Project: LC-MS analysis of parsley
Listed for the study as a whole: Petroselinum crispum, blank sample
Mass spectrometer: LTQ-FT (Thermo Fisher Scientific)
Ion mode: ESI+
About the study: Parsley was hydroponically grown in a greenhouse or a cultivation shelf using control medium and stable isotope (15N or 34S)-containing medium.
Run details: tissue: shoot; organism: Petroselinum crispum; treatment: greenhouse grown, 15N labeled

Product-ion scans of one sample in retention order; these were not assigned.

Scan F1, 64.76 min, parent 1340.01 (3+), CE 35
m/z  relative abundance
1370.39  27
1371.20  64
1384.03  15
1420.93  37
1478.18  100
1479.09  17
1491.06  17
1620.57  43
1621.50  87
1634.39  31

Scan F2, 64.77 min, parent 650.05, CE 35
m/z  relative abundance
328.43  44
345.26  44
452.24  47
453.39  33
589.31  37
617.00  40
618.40  100
622.94  39
631.19  83
632.25  99

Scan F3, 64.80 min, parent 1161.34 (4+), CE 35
m/z  relative abundance
886.54  49
916.35  35
936.72  33
972.92  95
1348.42  85
1349.25  100
1385.06  38
1434.65  46
1485.07  56
1541.95  50

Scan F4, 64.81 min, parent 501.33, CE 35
m/z  relative abundance
366.99  63
385.20  27
428.31  49
429.27  31
446.22  75
455.16  27
472.24  99
473.36  63
483.30  64
490.31  100

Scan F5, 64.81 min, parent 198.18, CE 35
m/z  relative abundance
68.90  54
80.94  43
82.93  100
92.95  51
95.08  47
97.00  72
100.00  31
107.05  50
111.07  33
121.10  46

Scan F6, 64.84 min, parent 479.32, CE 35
m/z  relative abundance
147.08  25
341.05  20
358.06  18
402.32  40
403.38  19
428.13  49
429.41  19
446.38  70
455.18  77
461.26  100

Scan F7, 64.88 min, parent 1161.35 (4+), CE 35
m/z  relative abundance
779.83  31
886.83  35
916.23  34
936.62  54
972.52  44
1348.80  100
1349.66  31
1385.43  39
1435.20  47
1542.17  32

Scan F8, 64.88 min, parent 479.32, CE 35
m/z  relative abundance
146.91  29
172.98  28
402.43  56
421.30  32
428.24  32
429.02  26
443.19  30
446.19  100
455.25  91
461.20  67

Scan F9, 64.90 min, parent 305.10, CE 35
m/z  relative abundance
203.01  100
287.11  2

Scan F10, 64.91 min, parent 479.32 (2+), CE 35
m/z  relative abundance
402.23  34
446.27  75
455.39  63
461.37  57
490.32  65
499.10  35
516.22  72
534.30  81
560.21  100
604.25  54

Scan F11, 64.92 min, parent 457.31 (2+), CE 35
m/z  relative abundance
253.14  22
402.43  25
428.29  53
439.13  49
446.25  100
472.26  59
490.18  57
516.22  61
560.36  46
604.41  26

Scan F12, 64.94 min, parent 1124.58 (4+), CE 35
m/z  relative abundance
656.02  9
657.08  14
713.33  26
714.24  23
1024.02  22
1378.93  7
1379.79  9
1534.59  33
1535.42  100
1536.40  20

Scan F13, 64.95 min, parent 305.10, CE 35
m/z  relative abundance
203.00  100
287.09  2

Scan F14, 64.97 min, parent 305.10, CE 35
m/z  relative abundance
203.00  100
287.18  2

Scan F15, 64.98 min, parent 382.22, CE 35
m/z  relative abundance
294.86  9
299.22  12
324.23  10
335.54  9
336.36  9
339.87  11
346.06  9
363.63  9
364.44  100
365.24  33

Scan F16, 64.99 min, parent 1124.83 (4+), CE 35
m/z  relative abundance
656.50  17
657.49  19
712.92  17
713.90  37
870.28  13
1023.74  30
1378.83  22
1534.44  57
1535.19  100
1536.05  62

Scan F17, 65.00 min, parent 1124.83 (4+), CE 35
m/z  relative abundance
657.19  12
713.70  34
714.50  21
1023.29  10
1024.12  30
1379.11  18
1379.97  9
1534.99  85
1535.86  100
1536.74  15

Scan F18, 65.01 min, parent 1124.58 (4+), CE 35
m/z  relative abundance
657.02  15
657.73  9
705.32  12
713.31  7
714.12  43
869.96  8
1024.00  28
1379.24  14
1535.04  85
1535.89  100

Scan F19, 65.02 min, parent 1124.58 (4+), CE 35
m/z  relative abundance
657.07  22
713.90  47
1023.38  14
1024.10  32
1379.57  26
1427.71  18
1534.13  21
1534.95  100
1535.88  62
1592.51  13

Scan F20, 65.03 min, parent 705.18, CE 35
m/z  relative abundance
383.54  53
403.50  51
428.39  85
504.34  51
511.36  63
571.42  51
639.04  100
647.38  72
661.22  81
687.24  88

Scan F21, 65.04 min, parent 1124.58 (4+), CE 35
m/z  relative abundance
656.57  18
713.43  66
714.30  13
1023.48  36
1024.25  14
1264.90  16
1534.53  97
1535.26  100
1536.12  23
1592.07  10

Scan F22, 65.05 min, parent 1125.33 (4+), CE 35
m/z  relative abundance
657.02  25
713.67  21
714.37  25
1023.91  14
1024.71  14
1379.13  20
1535.06  100
1535.70  32
1536.38  50
1592.61  10

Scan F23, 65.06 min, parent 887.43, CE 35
m/z  relative abundance
603.38  10
635.30  15
689.43  3
707.39  13
725.33  100
749.42  2
767.33  3
833.41  6
851.40  5
869.43  4

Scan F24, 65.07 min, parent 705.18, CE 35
m/z  relative abundance
401.35  16
541.60  33
554.98  46
589.27  19
605.04  14
617.09  40
623.93  16
669.36  24
672.43  15
687.10  100

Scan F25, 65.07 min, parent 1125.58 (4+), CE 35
m/z  relative abundance
647.97  8
657.23  6
713.69  13
714.38  42
870.27  10
1024.35  27
1379.35  7
1535.18  57
1536.01  100
1536.78  20

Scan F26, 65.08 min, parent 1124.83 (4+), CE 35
m/z  relative abundance
704.38  12
713.13  26
713.99  21
870.22  18
1023.45  16
1062.00  11
1378.34  23
1534.53  90
1535.41  100
1536.29  24

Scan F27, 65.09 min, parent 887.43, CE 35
m/z  relative abundance
603.32  7
635.43  14
707.38  10
724.70  6
725.40  100
767.14  2
797.47  2
833.47  6
851.42  6
869.37  3

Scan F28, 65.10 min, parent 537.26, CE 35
m/z  relative abundance
251.08  1
267.16  1
327.15  2
355.25  7
373.22  100
391.30  2
519.15  4

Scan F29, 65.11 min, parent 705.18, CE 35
m/z  relative abundance
296.35  53
457.42  45
487.47  45
493.11  51
521.02  54
571.42  50
573.11  39
582.53  100
686.10  96
687.58  41

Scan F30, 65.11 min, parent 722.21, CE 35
m/z  relative abundance
271.96  14
339.42  8
359.04  10
493.30  9
503.43  11
540.96  100
588.03  38
703.70  23
704.56  7
713.26  9

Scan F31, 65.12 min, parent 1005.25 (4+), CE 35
m/z  relative abundance
695.38  45
777.32  7
825.40  16
842.80  14
843.42  100
857.31  7
885.69  9
986.13  6
1081.04  7
1142.97  10

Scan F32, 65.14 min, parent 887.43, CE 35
m/z  relative abundance
603.41  8
635.38  14
689.44  2
707.37  8
725.31  100
749.42  3
767.18  2
833.56  4
851.38  6
869.38  3

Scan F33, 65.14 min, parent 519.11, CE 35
m/z  relative abundance
271.10  100
433.11  19
475.16  5
501.23  3

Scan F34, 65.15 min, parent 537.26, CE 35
m/z  relative abundance
233.16  1
251.15  2
267.15  2
327.19  2
355.26  9
373.26  100
391.23  4
491.24  2
519.24  4

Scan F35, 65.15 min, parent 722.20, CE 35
m/z  relative abundance
213.23  22
271.30  27
272.23  23
376.87  24
422.69  21
540.59  93
541.25  100
685.90  25
703.25  42
704.34  18

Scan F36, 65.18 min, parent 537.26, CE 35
m/z  relative abundance
215.17  2
267.26  2
327.25  1
355.28  9
373.23  100
391.27  3
490.96  1
519.37  2

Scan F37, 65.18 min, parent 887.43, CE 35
m/z  relative abundance
604.37  7
635.36  6
636.34  16
708.30  14
725.60  32
726.35  100
750.30  4
768.43  3
834.50  8
852.37  6

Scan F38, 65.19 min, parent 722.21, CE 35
m/z  relative abundance
230.85  7
301.11  8
325.51  9
540.99  100
587.44  15
617.43  10
631.27  10
685.98  13
703.34  27
704.39  28

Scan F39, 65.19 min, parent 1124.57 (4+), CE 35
m/z  relative abundance
656.51  12
657.40  10
713.75  16
714.54  36
1024.26  18
1379.43  11
1535.12  55
1535.98  100
1537.01  9
1592.99  11

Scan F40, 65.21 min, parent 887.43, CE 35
m/z  relative abundance
604.39  8
635.48  5
636.40  15
707.50  3
708.42  8
725.42  26
726.35  100
750.31  5
834.46  7
852.25  6

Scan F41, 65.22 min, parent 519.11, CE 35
m/z  relative abundance
271.06  100
432.54  2
433.16  19
475.12  4
501.12  3

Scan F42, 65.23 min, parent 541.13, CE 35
m/z  relative abundance
187.07  15
213.01  12
229.01  16
231.10  100
255.10  39
273.10  33
375.21  14
376.31  53
377.22  44
523.35  21

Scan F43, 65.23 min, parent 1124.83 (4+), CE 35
m/z  relative abundance
599.91  8
657.12  21
713.68  14
714.39  25
1023.96  16
1024.72  8
1380.18  9
1535.48  100
1536.37  49
1592.37  9

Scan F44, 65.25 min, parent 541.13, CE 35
m/z  relative abundance
187.15  28
211.07  26
231.05  100
255.03  41
273.20  57
374.08  32
375.28  32
376.24  70
377.13  79
522.73  28

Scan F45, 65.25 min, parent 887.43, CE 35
m/z  relative abundance
604.40  11
635.27  3
636.48  15
708.39  11
725.49  23
726.40  100
750.38  4
816.30  3
852.29  7
870.41  5

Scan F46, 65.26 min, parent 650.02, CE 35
m/z  relative abundance
271.02  38
411.45  39
445.40  58
569.25  38
603.25  29
613.37  37
613.99  28
617.29  91
631.23  100
632.31  72

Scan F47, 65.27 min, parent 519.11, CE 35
m/z  relative abundance
271.02  100
433.09  19
475.17  5
501.06  3

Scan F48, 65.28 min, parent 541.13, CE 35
m/z  relative abundance
213.01  21
229.07  17
231.01  100
255.15  36
273.08  20
375.37  31
376.42  58
377.22  26
481.50  13
523.18  18

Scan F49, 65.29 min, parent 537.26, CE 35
m/z  relative abundance
216.25  2
267.36  2
355.23  5
356.28  9
373.25  54
374.32  100
392.29  3
492.19  2
519.98  3
520.63  3

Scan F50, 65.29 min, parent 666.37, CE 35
m/z  relative abundance
271.21  46
325.08  59
375.17  38
377.37  29
378.13  30
469.13  60
541.55  25
623.34  27
631.37  53
648.42  100

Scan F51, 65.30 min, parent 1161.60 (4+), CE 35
m/z  relative abundance
836.78  28
887.36  36
936.98  55
972.70  52
1349.36  100
1384.59  27
1385.66  55
1386.41  29
1435.11  33
1484.99  31

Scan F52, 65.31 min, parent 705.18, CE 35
m/z  relative abundance
541.30  100
544.46  48
554.51  34
605.17  43
615.36  38
617.94  42
631.94  54
654.16  49
679.22  39
687.53  75

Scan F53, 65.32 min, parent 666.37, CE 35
m/z  relative abundance
307.15  14
325.22  31
469.29  25
486.64  14
576.15  21
631.13  100
634.57  21
647.98  19
648.60  62
649.41  19

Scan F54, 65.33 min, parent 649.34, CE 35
m/z  relative abundance
271.20  79
449.31  24
475.29  24
516.98  22
599.28  24
603.15  29
605.22  25
617.31  50
629.47  31
631.12  100

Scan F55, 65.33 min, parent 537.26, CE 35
m/z  relative abundance
234.27  1
251.04  1
328.31  3
355.17  3
356.32  9
373.29  58
374.25  100
391.39  4
392.29  3
520.15  4

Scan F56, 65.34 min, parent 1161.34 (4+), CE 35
m/z  relative abundance
836.53  39
886.74  45
937.47  61
972.75  58
973.41  65
1349.07  100
1349.83  94
1350.73  32
1385.09  61
1435.58  95

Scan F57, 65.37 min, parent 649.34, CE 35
m/z  relative abundance
271.23  100
298.10  23
369.14  25
434.80  26
443.17  28
563.07  17
567.95  25
573.41  18
617.34  67
631.29  56

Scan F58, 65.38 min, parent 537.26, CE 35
m/z  relative abundance
327.29  2
328.14  2
355.26  6
356.17  8
373.24  61
374.36  100
391.39  3
392.35  3
492.21  2
520.07  5

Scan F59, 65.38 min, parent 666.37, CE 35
m/z  relative abundance
286.96  62
324.97  33
445.20  26
453.36  24
455.20  35
469.57  41
535.03  50
632.25  29
649.31  100
650.26  23

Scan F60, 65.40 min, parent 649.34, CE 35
m/z  relative abundance
271.12  100
409.44  17
445.26  19
515.30  22
567.07  24
575.42  26
611.40  19
617.15  39
630.90  51
631.51  94

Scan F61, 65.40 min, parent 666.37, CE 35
m/z  relative abundance
287.29  60
453.14  47
455.31  36
469.30  63
470.29  78
535.01  49
601.30  36
632.37  43
635.26  28
649.30  100

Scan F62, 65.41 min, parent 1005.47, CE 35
m/z  relative abundance
677.42  3
695.32  37
713.27  3
807.51  3
825.40  17
839.60  2
843.25  100
856.79  2
857.40  3
987.39  5

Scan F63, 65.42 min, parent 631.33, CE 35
m/z  relative abundance
215.15  31
307.31  48
323.22  52
349.30  28
359.20  34
415.36  89
433.23  69
451.34  100
469.16  32
613.17  36

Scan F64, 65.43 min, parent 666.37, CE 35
m/z  relative abundance
287.10  55
325.27  76
326.17  94
455.28  100
470.25  69
535.16  99
631.37  75
632.28  88
635.37  79
649.52  95

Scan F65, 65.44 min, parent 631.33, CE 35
m/z  relative abundance
213.27  14
233.26  28
307.20  53
349.25  28
397.30  20
415.33  81
433.37  56
451.31  100
469.13  18
613.21  52

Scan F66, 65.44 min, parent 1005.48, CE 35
m/z  relative abundance
677.41  5
695.34  41
713.19  2
767.36  3
807.36  2
825.25  14
843.29  100
857.25  8
929.55  3
987.24  4

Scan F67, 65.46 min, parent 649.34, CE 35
m/z  relative abundance
197.10  29
312.96  32
490.42  37
519.23  71
592.48  59
594.55  37
618.19  54
622.12  28
632.05  100
632.67  40

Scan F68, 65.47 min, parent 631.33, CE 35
m/z  relative abundance
307.24  77
323.31  23
341.33  29
349.37  29
391.25  25
415.39  79
433.28  100
451.24  82
469.35  27
613.13  30

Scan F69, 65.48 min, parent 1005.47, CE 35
m/z  relative abundance
677.33  4
695.30  46
713.28  2
789.52  3
807.33  3
825.29  13
843.36  100
857.30  9
921.27  1
987.37  5

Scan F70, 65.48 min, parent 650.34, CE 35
m/z  relative abundance
270.09  21
271.23  100
518.34  14
531.27  16
569.44  14
575.28  33
597.16  17
604.40  16
618.26  25
632.33  92

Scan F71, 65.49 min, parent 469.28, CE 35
m/z  relative abundance
215.19  34
233.09  25
281.20  13
307.27  100
323.29  22
335.10  14
415.27  15
433.37  30
450.74  14
451.40  66

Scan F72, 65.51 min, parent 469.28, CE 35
m/z  relative abundance
159.16  10
213.10  11
215.22  26
233.27  18
299.19  10
307.21  100
341.24  19
415.20  37
433.32  28
451.28  42

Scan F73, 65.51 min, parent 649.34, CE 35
m/z  relative abundance
271.20  100
518.13  60
528.27  23
529.78  29
568.63  29
587.19  26
606.18  44
614.83  89
618.51  39
632.27  63

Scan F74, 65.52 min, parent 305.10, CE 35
m/z  relative abundance
202.99  100
287.10  2

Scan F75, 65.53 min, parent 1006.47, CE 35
m/z  relative abundance
695.39  8
696.44  42
714.32  4
768.65  2
826.18  22
843.23  14
844.32  100
858.13  11
930.36  3
988.37  7

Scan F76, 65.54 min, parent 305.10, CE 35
m/z  relative abundance
203.02  100
287.12  2

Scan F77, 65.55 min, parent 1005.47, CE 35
m/z  relative abundance
678.29  5
695.36  14
696.35  67
826.44  22
843.82  58
844.53  100
857.18  4
858.41  11
930.45  3
988.29  4

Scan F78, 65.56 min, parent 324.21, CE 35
m/z  relative abundance
212.14  3
268.15  100
306.15  1

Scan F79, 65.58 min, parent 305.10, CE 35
m/z  relative abundance
203.02  100
287.24  2

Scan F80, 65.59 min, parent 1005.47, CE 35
m/z  relative abundance
678.45  4
695.51  14
696.38  37
768.55  3
825.44  5
826.39  13
843.18  15
844.38  100
858.38  7
988.19  5

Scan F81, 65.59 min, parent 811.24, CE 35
m/z  relative abundance
271.18  74
433.02  9
475.21  6
501.17  2
519.21  100
540.99  2
563.24  5
631.20  1
725.06  4
793.29  5

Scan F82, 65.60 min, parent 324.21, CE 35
m/z  relative abundance
212.14  3
268.13  100
306.13  1

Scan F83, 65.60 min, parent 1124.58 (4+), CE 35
m/z  relative abundance
656.92  10
713.81  16
714.48  18
869.77  7
1023.44  6
1024.07  11
1379.58  6
1534.78  19
1535.63  100
1536.39  5

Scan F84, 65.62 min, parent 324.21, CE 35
m/z  relative abundance
212.02  4
268.15  100
306.08  2

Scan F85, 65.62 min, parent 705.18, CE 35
m/z  relative abundance
329.17  12
540.53  30
541.30  100
570.26  16
599.37  28
638.22  25
647.82  14
686.48  12
687.48  18
691.13  39

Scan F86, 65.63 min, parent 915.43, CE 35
m/z  relative abundance
521.21  2
631.35  6
663.32  16
735.25  9
753.27  100
777.23  2
843.27  2
861.35  4
879.49  2
897.18  2

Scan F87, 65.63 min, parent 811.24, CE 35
m/z  relative abundance
271.13  70
312.95  3
349.29  1
432.97  10
475.19  3
514.60  1
519.04  100
519.64  2
563.30  6
725.11  8

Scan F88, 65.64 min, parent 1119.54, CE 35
m/z  relative abundance
705.54  7
777.19  3
795.25  73
819.51  4
903.55  3
921.52  9
939.37  4
957.26  100
1065.31  3
1083.29  4

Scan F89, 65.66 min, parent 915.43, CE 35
m/z  relative abundance
631.26  5
645.27  2
663.43  14
717.46  3
735.26  11
753.21  100
777.35  3
861.49  4
879.41  4
897.35  3

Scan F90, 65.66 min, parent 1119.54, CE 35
m/z  relative abundance
673.41  4
705.39  7
795.32  72
819.44  3
837.32  4
903.11  4
921.41  8
939.30  5
957.35  100
1083.28  8

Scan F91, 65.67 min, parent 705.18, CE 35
m/z  relative abundance
415.37  32
456.98  28
540.59  93
541.37  80
542.47  39
598.43  47
599.41  71
603.31  31
647.79  100
673.17  31

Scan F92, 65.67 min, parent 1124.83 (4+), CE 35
m/z  relative abundance
713.71  32
869.96  15
1023.77  30
1024.50  18
1378.84  15
1379.91  14
1534.72  100
1535.52  92
1536.41  13
1592.49  14

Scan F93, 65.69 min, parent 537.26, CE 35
m/z  relative abundance
267.17  2
327.27  1
355.33  9
373.26  100
391.32  3
501.17  1
519.02  3

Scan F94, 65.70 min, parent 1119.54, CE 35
m/z  relative abundance
705.44  6
777.38  5
795.38  71
819.50  4
837.19  4
903.43  5
921.39  8
939.42  4
957.31  100
1083.42  7

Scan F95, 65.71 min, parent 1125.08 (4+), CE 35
m/z  relative abundance
600.08  12
656.42  13
705.40  16
714.11  30
870.30  16
1024.07  13
1379.43  15
1534.13  26
1535.05  100
1535.70  47

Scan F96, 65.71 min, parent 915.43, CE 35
m/z  relative abundance
631.38  4
663.36  13
717.36  2
735.33  9
753.28  100
777.17  2
795.03  2
861.49  7
879.35  6
897.32  2

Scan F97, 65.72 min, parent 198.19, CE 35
m/z  relative abundance
69.02  49
81.03  53
83.06  99
93.04  44
94.93  52
96.97  100
100.08  43
107.03  67
111.07  47
121.08  57

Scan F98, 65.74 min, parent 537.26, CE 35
m/z  relative abundance
267.23  2
309.18  1
327.30  2
355.27  10
373.24  100
391.30  4
519.17  3

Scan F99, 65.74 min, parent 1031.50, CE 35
m/z  relative abundance
591.44  20
721.33  4
739.31  76
753.38  3
793.41  5
851.19  7
869.37  100
901.29  40
955.25  4
959.32  2

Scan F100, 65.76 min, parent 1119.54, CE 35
m/z  relative abundance
706.33  5
795.33  19
796.32  78
820.53  4
838.51  6
904.35  7
921.81  5
922.48  8
957.51  32
958.39  100

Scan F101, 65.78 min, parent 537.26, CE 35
m/z  relative abundance
251.20  2
267.22  2
355.25  10
373.31  100
391.23  5
477.33  1
491.20  1
519.11  5

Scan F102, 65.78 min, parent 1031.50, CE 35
m/z  relative abundance
559.32  3
591.39  16
739.37  77
781.28  2
793.19  4
851.43  6
869.32  100
901.35  46
955.43  4
1013.36  3

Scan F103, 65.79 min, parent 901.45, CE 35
m/z  relative abundance
617.33  10
649.41  16
703.42  1
721.34  9
739.35  100
763.61  3
829.34  2
847.42  7
865.43  6
883.44  3

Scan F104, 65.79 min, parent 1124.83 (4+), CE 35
m/z  relative abundance
656.99  15
713.75  37
870.23  12
1023.69  36
1378.72  27
1379.80  16
1426.92  9
1534.54  48
1535.39  100
1536.30  11

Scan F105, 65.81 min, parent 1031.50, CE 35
m/z  relative abundance
591.40  22
721.33  3
739.25  83
781.38  3
851.35  8
868.22  3
869.33  100
901.27  47
955.40  4
1013.39  3

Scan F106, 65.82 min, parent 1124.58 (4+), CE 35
m/z  relative abundance
657.37  12
714.00  42
714.96  11
870.04  7
1017.21  7
1024.10  22
1379.34  13
1535.02  88
1535.87  100
1536.99  6

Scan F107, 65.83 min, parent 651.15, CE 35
m/z  relative abundance
271.13  100
272.17  80
273.13  47
519.20  20
520.43  24
521.20  76
567.03  12
595.39  8
609.18  7
635.27  20

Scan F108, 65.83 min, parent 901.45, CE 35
m/z  relative abundance
615.33  1
617.31  7
649.31  12
721.28  8
739.28  100
781.43  2
847.45  4
854.82  1
865.40  5
883.23  3

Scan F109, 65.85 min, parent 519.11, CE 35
m/z  relative abundance
271.10  100
433.12  23
475.20  5
501.34  3

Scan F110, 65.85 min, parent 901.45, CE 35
m/z  relative abundance
617.33  10
649.44  16
703.48  3
714.67  2
721.41  10
739.30  100
763.37  5
847.48  7
865.43  5
883.57  2

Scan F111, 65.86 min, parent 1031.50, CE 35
m/z  relative abundance
559.41  6
592.39  16
739.24  22
740.28  72
782.41  5
852.45  10
869.40  14
870.39  100
901.34  10
902.34  59

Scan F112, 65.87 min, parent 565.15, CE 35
m/z  relative abundance
203.14  1
255.15  1
271.07  100
317.30  1
403.17  4
433.08  54
530.10  1
546.35  2
547.30  4
548.17  1

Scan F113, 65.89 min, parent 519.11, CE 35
m/z  relative abundance
271.04  100
433.04  21
475.14  6
501.00  3

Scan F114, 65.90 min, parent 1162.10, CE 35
m/z  relative abundance
780.27  47
836.83  27
887.19  91
923.72  29
928.57  31
936.89  100
937.74  69
972.47  24
973.31  89
973.97  51

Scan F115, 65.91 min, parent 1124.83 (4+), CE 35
m/z  relative abundance
657.51  11
705.53  12
713.58  15
714.34  21
1023.68  9
1024.35  15
1428.94  9
1535.05  100
1535.72  71
1536.55  29

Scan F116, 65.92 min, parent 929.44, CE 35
m/z  relative abundance
645.48  5
677.44  16
731.29  4
749.41  8
767.33  100
809.21  3
857.39  3
875.40  5
893.55  6
911.32  4

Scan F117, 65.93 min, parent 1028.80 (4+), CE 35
m/z  relative abundance
717.44  47
733.41  35
738.28  80
899.20  35
1001.46  38
1010.84  100
1016.77  49
1233.09  47
1281.87  83
1610.71  45

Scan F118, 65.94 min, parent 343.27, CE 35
m/z  relative abundance
240.16  2
307.14  5
314.45  4
315.43  2
325.18  100
326.10  1
